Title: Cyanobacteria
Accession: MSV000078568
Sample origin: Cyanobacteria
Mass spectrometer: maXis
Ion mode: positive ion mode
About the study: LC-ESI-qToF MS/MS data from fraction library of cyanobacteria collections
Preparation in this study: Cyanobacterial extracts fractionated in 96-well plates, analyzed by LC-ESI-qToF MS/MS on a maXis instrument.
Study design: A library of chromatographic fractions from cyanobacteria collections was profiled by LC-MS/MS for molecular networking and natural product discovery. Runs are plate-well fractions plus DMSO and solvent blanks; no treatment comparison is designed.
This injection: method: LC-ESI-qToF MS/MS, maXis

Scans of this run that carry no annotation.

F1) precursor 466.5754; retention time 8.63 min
above 50% of base peak: m/z 464.3682
10-50%: m/z 135.1168 137.0573 168.8452 207.0058 250.2487 254.1480 264.9213 269.8277 309.0394 329.0177 338.7506 343.2480 352.3318 394.2146 401.1586 401.2264 419.2401 424.1475 427.3622 446.3631 464.2455

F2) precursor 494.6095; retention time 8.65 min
above 50% of base peak: m/z 142.0877 145.0943 162.0503 163.1464 210.1149 225.0732 277.1126 280.2050 288.9256 289.9319 292.0826 293.0627 347.1222 361.6628 373.7231 377.7111 379.1627 379.7906 383.2457 389.1110 425.2750 449.2057 456.2288 457.1685 457.4664 461.6878 470.7417 491.4671

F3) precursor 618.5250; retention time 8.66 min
above 50% of base peak: m/z 477.2251 503.2382 521.2522 531.2386 551.2560 559.2366 577.2452 605.2727 616.4380
10-50%: m/z 131.0812 161.1271 279.2033 299.0782 331.2265 359.0715 360.3244 438.1822 442.4703 459.2018 476.2203 484.3951 485.2204 492.2278 505.2592 515.2396 549.1227 550.2484 616.4547

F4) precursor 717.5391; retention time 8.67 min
above 50% of base peak: m/z 120.0813 155.1099 188.0397 199.1516 215.0789 215.1489 219.0423 223.1340 235.1083 256.1057 262.9300 283.1907 301.2081 337.0895 341.1977 350.1390 399.3552 437.1957 438.1865 523.3219 562.2561 652.4369 668.5346 676.5484 705.8736 713.4801 714.5241 715.5225

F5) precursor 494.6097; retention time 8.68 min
above 50% of base peak: m/z 263.1301 377.6609 424.8995 430.1886 492.5485
10-50%: m/z 111.0440 199.1011 202.1109 203.0172 243.2878 270.3083 277.1458 288.9203 292.0724 297.1235 352.1481 361.1484 361.6552 362.9202 380.0970 425.7512 426.2194 431.1673 453.3434 474.8086 480.3310 491.8025 492.2924

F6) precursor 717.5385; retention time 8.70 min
above 50% of base peak: m/z 118.9704 167.0866 170.0991 302.2044 324.9306 344.2259 377.2012 380.2837 394.2347 399.2801 400.2150 450.2141 464.4946 467.2604 510.8706 518.4768 528.8264 543.3615 559.3430 560.3427 594.9727 619.2896 636.3954 648.4741 657.9330 707.9058 714.3900 714.5312

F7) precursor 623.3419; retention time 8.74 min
above 50% of base peak: m/z 186.1427 226.9517 443.6849 445.2034 452.8283 531.2402 532.2310 533.2392 550.2460 550.9520 551.2783 559.2430 582.2517 620.9189 621.4796
10-50%: m/z 164.9175 263.2107 289.2161 340.3564 412.1768 478.2269 506.2212 516.2474 522.2344 562.7137 584.5057 593.3326 605.2707

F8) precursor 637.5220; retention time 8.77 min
above 50% of base peak: m/z 593.4370 594.4418
10-50%: m/z 158.9682 187.1078 197.8677 204.9099 226.9543 249.2205 281.0986 283.2131 288.9321 358.3030 362.9271 412.7469 413.1877 434.7571 437.1918 452.3232 548.8527 566.8424 567.1077 569.3940 575.3779 584.7708 593.5135 597.4053 635.4171 635.4828

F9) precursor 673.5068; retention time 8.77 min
above 50% of base peak: m/z 182.1091 185.1749 217.9366 226.9534 243.1235 267.2096 277.1758 322.3210 399.1209 401.2385 487.3165 515.3223 544.1685 578.2452 580.4147 582.3914 590.8444 636.4252 671.4146
10-50%: m/z 417.0228 422.1870 507.2160 560.8654 610.1675 640.4574 670.4550 670.5687 671.5605

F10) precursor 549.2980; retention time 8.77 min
above 50% of base peak: m/z 476.2229 521.2540
10-50%: m/z 131.0836 175.1287 201.1306 268.1667 278.8944 387.1552 421.2520 433.1978 448.2278 450.2604 461.1909 464.2199 466.2543 475.2006 477.2131 477.2464 478.3665 493.2704 503.2374 504.2437 507.8680 532.2452 535.2286 535.2654 546.3730 547.2382

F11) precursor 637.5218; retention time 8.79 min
above 50% of base peak: m/z 593.4381
10-50%: m/z 121.0629 147.9969 157.1013 171.0761 171.1126 175.1286 227.9542 284.2801 291.2535 313.2125 337.3239 361.2203 362.9240 363.2047 414.3897 430.9206 448.3539 461.3861 492.2661 594.4373 595.4378 596.3271 596.4691 599.3339 617.5128 622.6807 634.3981

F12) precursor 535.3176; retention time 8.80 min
above 50% of base peak: m/z 447.2189 507.2741
10-50%: m/z 137.0969 213.0672 227.1737 256.2618 311.0961 327.1616 378.1600 433.1980 434.2042 434.2469 435.2518 436.2616 436.8215 437.2584 448.2173 463.2703 467.3604 470.7160 492.3323 504.3206 506.2342 508.2773 516.2407 533.2487 533.3409 533.3749

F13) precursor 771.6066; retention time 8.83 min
above 50% of base peak: m/z 226.9510
10-50%: m/z 140.1165 145.0991 158.9666 173.1383 181.1624 191.1427 225.1031 239.1837 274.1791 283.2007 304.8943 331.2230 399.2002 425.2300 430.9051 465.2750 476.3448 544.4654 553.8190 560.8275 561.4166 566.8905 611.4927 750.4299 768.5314 768.6396 769.5267

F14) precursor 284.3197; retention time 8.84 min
above 50% of base peak: m/z 95.0855 97.0671 111.1176 113.0599 125.0938 129.0956 150.1373 156.9743 169.0963 171.1388 177.1596 180.9613 187.1270 196.2255 200.9220 216.9332 229.9656 236.7774 262.1501 268.3019 280.1920 282.2774

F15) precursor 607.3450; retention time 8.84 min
above 50% of base peak: m/z 533.2516 534.2534
10-50%: m/z 166.9272 177.0034 183.0071 239.1470 251.1941 268.9625 324.0454 433.8949 447.2242 459.2093 460.2351 461.2433 473.2669 478.2537 487.2466 493.2471 519.2279 533.3800 535.2684 551.2632 555.5535 571.4901 588.5074 589.4983 590.4815 603.8884

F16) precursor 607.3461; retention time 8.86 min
above 50% of base peak: m/z 533.2582
10-50%: m/z 185.1516 431.1804 433.2479 435.2432 447.2160 448.2220 460.2303 461.2357 473.2231 492.2447 505.2249 506.2181 519.2445 520.2569 522.7631 534.2579 535.2679 536.2759 571.3908 579.3007
below 10%: m/z 349.2392 503.6111 565.2761 570.4902 580.2993 590.5128 604.3963

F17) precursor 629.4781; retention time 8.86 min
above 50% of base peak: m/z 539.2460
10-50%: m/z 97.0652 135.1124 174.0851 199.2053 202.0717 206.1453 279.2138 356.9112 358.9402 359.2193 399.1969 406.7982 413.1437 445.2673 471.2815 488.2399 501.3274 518.3503 519.0663 540.2507 541.2535 598.4582 602.3489 611.4763 611.8355 626.2667 626.5406

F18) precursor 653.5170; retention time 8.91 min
above 50% of base peak: m/z 226.9482 267.1316 340.1366 416.2553 437.1877 555.2016 572.4940 575.4592 609.4637 645.7104 650.4111 650.5173
10-50%: m/z 127.0419 158.9638 264.2353 283.1407 314.2806 323.1254 357.0951 366.6639 401.7290 438.2368 466.0955 493.2602 496.7398 528.9361 600.3722 651.4169

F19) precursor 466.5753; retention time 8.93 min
above 50% of base peak: m/z 118.9443 128.9351 147.0378 158.9624 179.1754 193.1465 205.0837 211.1172 214.2628 245.0852 253.1974 262.9238 266.2510 271.1435 335.1750 393.3699 400.7765 407.2114 410.2285 415.4195 442.1611 451.1561 457.3690 459.0855 460.1990 464.2832 464.3116 464.3645

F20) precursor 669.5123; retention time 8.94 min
above 50% of base peak: m/z 121.0630 149.1029 157.0964 259.9157 296.2532 303.1390 346.1371 363.3301 391.4110 395.2151 397.1121 416.1579 454.7048 487.8484 519.4105 599.9921 619.2499 654.2430 659.3425 665.8472 667.3743 667.4154 667.4975
10-50%: m/z 158.0806 373.2313 471.1956 633.3170 654.4880

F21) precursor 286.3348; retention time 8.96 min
above 50% of base peak: m/z 268.3058 284.2941 284.3293
10-50%: m/z 140.9492 143.0690 146.1196 155.0877 155.1100 156.0183 184.8880 201.8876 220.9371 253.1593 273.6951 284.1526

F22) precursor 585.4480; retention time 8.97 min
above 50% of base peak: m/z 97.0259 181.0499 197.0401 207.1347 221.1915 260.1755 268.2090 269.2528 280.2518 282.1437 304.2172 311.2401 357.2078 359.1962 380.2951 423.3324 427.2595 428.2719 493.3130 503.3470 518.8073 553.3463 570.4705 583.1599 583.3496 583.3965 583.5325 583.8715

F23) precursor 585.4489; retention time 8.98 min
above 50% of base peak: m/z 358.2086 499.3547 582.3975 583.3229 583.4361
10-50%: m/z 140.9585 142.9333 158.9622 167.1044 178.0184 194.0349 204.0106 235.0350 260.2010 326.9275 375.1939 380.9431 425.0082 427.2803 447.9071 450.2262 455.2172 502.5434 508.1212 511.2388 530.3871 576.3754 582.8472

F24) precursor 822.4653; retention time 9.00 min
above 50% of base peak: m/z 423.3468 776.3464
10-50%: m/z 183.1228 208.0952 259.0847 283.2031 335.1616 354.1570 452.2344 599.2871 635.2563 636.2778 643.3161 653.2560 659.4654 666.2710 682.3164 710.3036 731.8544 765.3558 771.7436 777.3517 778.3491 779.3593 804.3718 805.3718 806.3562 820.5007

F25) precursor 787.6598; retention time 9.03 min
above 50% of base peak: m/z 785.4753
10-50%: m/z 143.0857 158.9684 161.1020 169.1040 192.1495 196.1669 218.9129 226.9645 260.0922 271.1238 315.1065 346.2593 351.1118 362.2423 365.1528 424.9144 447.8950 481.1996 513.8657 611.8596 657.3943 722.2131 750.4778 774.8643 781.3027 784.5282 784.5709

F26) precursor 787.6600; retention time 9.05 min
above 50% of base peak: m/z 785.4816
10-50%: m/z 166.7987 175.1472 261.0847 313.2705 356.9673 381.2932 430.9128 439.3122 444.8724 469.2733 482.7199 495.2863 531.3647 607.4279 627.4692 628.5290 654.5154 711.9934 740.8066 756.5024 771.4066 771.5447 783.5960 783.9804 784.3259 784.4415 784.5077

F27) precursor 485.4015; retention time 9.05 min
above 50% of base peak: m/z 101.0935 187.0916 189.1274 197.0765 226.9550 235.1299 281.2121 288.9255 306.1606 343.2409 350.8882 357.1742 371.2350 419.1794 419.8844 426.5115 441.7094 442.2030 443.2748 447.1121 448.1014 448.4553 451.2829 452.7763 465.5152 479.7125 482.4176 482.5566

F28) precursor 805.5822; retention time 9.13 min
above 50% of base peak: m/z 677.3932 717.4092 718.4253 784.3961 803.4949
10-50%: m/z 95.0912 117.0723 156.0704 156.0903 201.0373 243.0860 282.1000 373.1116 385.2348 389.2248 391.3160 449.3315 493.2756 531.2582 639.2740 655.3318 678.3848 703.8870 707.4316 755.3252 755.4456 757.4266 786.5037

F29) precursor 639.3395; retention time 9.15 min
above 50% of base peak: m/z 503.2451 535.2706 552.2714 579.2601
10-50%: m/z 226.9576 407.2254 421.2391 422.2479 451.2115 452.2200 465.2268 466.2330 492.2127 504.2466 507.2760 508.2810 523.2360 536.2712 537.2491 553.2769 554.2886 561.2514 562.2519 580.2650 581.2642 595.2914 596.2942 621.2730

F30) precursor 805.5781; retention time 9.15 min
above 50% of base peak: m/z 264.1283 493.2731 497.3065 565.2954 677.3745 715.4182 717.4140 718.4116 719.4183 787.5025 803.4858
10-50%: m/z 179.1778 185.1287 214.0994 226.9484 242.9247 262.1207 301.0981 331.2808 374.1155 385.1919 415.1919 483.2265 502.2223 552.2871 673.4206 709.4075 801.2836

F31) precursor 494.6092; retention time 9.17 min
above 50% of base peak: m/z 220.9371 226.9484 242.2786 267.2776 273.0862 288.9218 297.2434 339.1570 371.8520 373.3423 396.2635 423.1765 439.2198 446.3208 447.2124 448.2481 453.7881 474.2189 476.7137 479.2629 491.4361 492.5511
10-50%: m/z 424.8985 454.2417 473.2921 492.3977

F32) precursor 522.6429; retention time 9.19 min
above 50% of base peak: m/z 183.1063 242.8690 262.1208 270.3150 271.3240 282.0500 320.8686 336.9657 351.1786 385.1814 386.2824 392.1786 397.2109 438.2323 448.3453 453.3561 463.3199 467.2858 472.7254 505.4517 508.2515 519.0836 519.3466 520.3437 520.4264 520.5057 520.5840
10-50%: m/z 203.1731

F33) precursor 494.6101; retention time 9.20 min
above 50% of base peak: m/z 113.0386 174.9390 184.8933 275.2609 288.9184 356.1442 362.9202 383.1484 385.7311 435.2383 439.2159 492.4117 492.5435
10-50%: m/z 226.9522 270.3187 292.9266 381.3016 384.0253 424.8888 432.2050 485.9468 491.9923 492.3631 492.4536 492.5044

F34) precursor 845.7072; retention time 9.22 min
above 50% of base peak: m/z 177.1596 197.0486 226.9538 227.9634 261.0462 272.1241 313.2726 330.2391 445.1789 473.8991 497.2879 566.5585 602.2900 665.3853 779.5070 800.0574 829.4426 842.4963 843.5168
10-50%: m/z 172.1241 311.2684 323.0826 420.2841 449.3365 470.4013 480.2269 569.3563 841.3531

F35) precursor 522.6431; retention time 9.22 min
above 50% of base peak: m/z 180.0635 226.9520 266.2868 270.3204 281.1988 311.1841 329.8125 357.2607 358.2279 377.1317 385.2276 388.8391 391.2221 404.9140 457.8394 464.3103 469.0946 500.7303 520.5995

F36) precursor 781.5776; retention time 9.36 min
above 50% of base peak: m/z 301.0890 373.1080 385.1793 429.1712 495.2948 567.3113 568.3217
10-50%: m/z 181.0434 185.0416 251.1380 315.1047 374.1125 375.2491 387.1277 430.1683 483.2166 497.2355 497.2912 513.2673 554.3039 581.3300 595.3413 609.3674 637.3967 667.4095 693.4193 763.4883 779.5147

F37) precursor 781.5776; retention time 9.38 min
above 50% of base peak: m/z 185.0432 301.0891 373.1101 385.1865 495.2912 567.3105 637.3934
10-50%: m/z 181.8991 199.0500 201.0355 237.2176 302.0942 329.1215 429.1698 430.9124 437.3528 457.2033 459.3456 483.2131 497.2331 597.3610 609.3667 638.3958 668.4044 763.4867 778.4644 779.3359 779.4828

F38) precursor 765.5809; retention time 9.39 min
above 50% of base peak: m/z 495.2908 511.2860 763.5026
10-50%: m/z 60.9093 95.0891 135.1187 141.0527 158.9610 176.1091 226.9445 238.2371 303.0583 309.2451 311.2589 313.2817 326.2364 337.2755 489.3201 496.2924 497.3091 512.2937 513.2998 530.3906 585.4477 684.6603 761.4866 763.4443 764.0437

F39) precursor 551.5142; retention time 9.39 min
above 50% of base peak: m/z 532.5067 549.4410
10-50%: m/z 111.1172 171.1017 199.0921 211.0413 220.9335 264.2668 272.2577 280.2676 307.6794 366.8990 393.2739 437.1780 506.2873 531.2708 531.8121 534.5161 545.1189 548.4606 548.5922 549.3870

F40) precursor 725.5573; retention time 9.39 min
above 50% of base peak: m/z 156.0215 348.2511 565.4749 592.4623 610.4603
10-50%: m/z 108.0842 145.0484 150.0880 175.1492 206.1244 211.1499 237.1839 305.2133 330.1801 347.1733 367.2459 373.1993 406.3090 415.2356 467.1169 474.2007 482.2855 523.6120 526.8406 545.4348 563.4730 564.4583 681.0102

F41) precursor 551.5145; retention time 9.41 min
above 50% of base peak: m/z 549.4468
10-50%: m/z 262.2508 509.4529 515.3232 519.3405 529.4559
below 10%: m/z 235.8771 242.0844 265.2347 306.0793 314.2723 357.1953 453.8633 500.8084 530.0009 532.4933 533.5025 548.5066 548.8508 549.2891 549.5316

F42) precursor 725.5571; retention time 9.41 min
above 50% of base peak: m/z 311.2532 564.4666 593.4589 610.4548
10-50%: m/z 84.1188 223.0591 227.1400 241.1997 278.2141 280.0943 292.2178 311.1512 312.2790 320.8604 325.2711 346.1765 347.6738 367.2953 391.2638 481.2862 563.4633 565.4507 592.4460 619.3290 631.7332 653.5485 693.9588 706.3474

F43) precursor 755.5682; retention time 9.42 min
above 50% of base peak: m/z 204.1351 258.1630 594.4690 640.4749 643.4750 743.9752
10-50%: m/z 226.9418 317.1714 343.2432 347.2324 349.2375 354.1856 356.8156 386.1209 388.0430 449.7269 477.3427 480.1726 521.3058 551.4427 596.4710 687.5160 711.3563 722.6115 749.5268 752.6678 753.5651 753.7601

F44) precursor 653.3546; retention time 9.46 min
above 50% of base peak: m/z 465.2235 503.2427 535.2659 552.2765 553.2767 620.4083
10-50%: m/z 226.9580 372.2130 451.2190 459.2557 466.2380 467.2441 491.2114 504.2420 506.2259 507.2701 520.2585 536.2697 537.2462 561.2484 566.2922 579.2632 580.2617 585.4054 620.9110 633.4417 635.2740 651.4077

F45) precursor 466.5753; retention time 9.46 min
above 50% of base peak: m/z 156.0730 158.9648 163.9633 207.0430 214.2510 242.2802 255.0115 329.2812 361.6591 382.3115 391.3201 398.8067 401.1650 420.1899 422.3503 429.2647 444.1043 446.2076 447.3482 449.4330 464.7944

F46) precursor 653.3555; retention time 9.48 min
above 50% of base peak: m/z 503.2434 549.2814 566.2881 593.2757 635.2828
10-50%: m/z 406.2176 407.2218 421.2401 422.2438 423.2436 450.2350 465.2277 492.2191 504.2508 508.2794 521.2883 522.2946 537.2642 550.2903 551.2634 552.2767 565.2786 567.2888 575.2621 594.2822 620.9164 636.2877 649.5143

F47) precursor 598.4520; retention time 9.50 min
above 50% of base peak: m/z 263.2399 362.9373 596.4194 596.9134
10-50%: m/z 106.9477 109.0964 111.0441 158.9573 165.1758 214.1563 225.1837 248.2131 294.0004 294.9548 319.0854 341.3742 385.2351 389.2682 407.7373 429.2812 447.1328 495.4321 495.5605 507.1934 542.3967 587.9171 595.4058 595.9142

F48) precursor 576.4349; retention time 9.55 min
above 50% of base peak: m/z 185.1315 198.1896 223.2053 229.1901 285.3007 314.7531 323.2788 366.2597 371.1617 389.3976 397.7066 402.2552 473.4827 541.7247 541.9146 546.4170 557.4577 563.7007 565.3885 566.3863 569.8636 573.4001 573.4395 573.9226 574.4050 574.5200 574.6998 574.8959

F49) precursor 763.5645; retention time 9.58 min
above 50% of base peak: m/z 495.2920 496.2886 509.2633 563.5029
10-50%: m/z 84.9478 111.0796 200.1298 212.2024 226.9522 227.1255 291.1929 311.2554 331.1286 336.9289 437.2994 470.2896 497.2979 510.2762 511.2856 585.4577 589.5095 615.4520 629.8755 641.6304 646.3213 668.8892 752.4185 759.5416

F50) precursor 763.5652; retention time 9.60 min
above 50% of base peak: m/z 226.9528 495.2897 563.5037
10-50%: m/z 110.1044 117.9392 121.1021 141.1308 145.0446 150.1393 154.0879 182.1651 202.0003 216.9238 223.9905 252.2541 258.1154 291.1956 429.1444 492.8790 496.2981 509.2674 510.2719 523.6000 595.4129 694.9927 731.5701 759.0530 760.5689

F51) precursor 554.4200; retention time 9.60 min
above 50% of base peak: m/z 551.4549 552.4673
10-50%: m/z 173.0961 226.9514 251.1240 270.2916 291.1715 302.2070 320.6863 322.2274 342.6873 380.9465 393.3531 491.9694 499.2918 499.8433 500.2037 503.3326 508.5422 519.9944 542.3030 543.3810 543.8750 551.0961 551.2922 551.6307 551.9034 552.8932
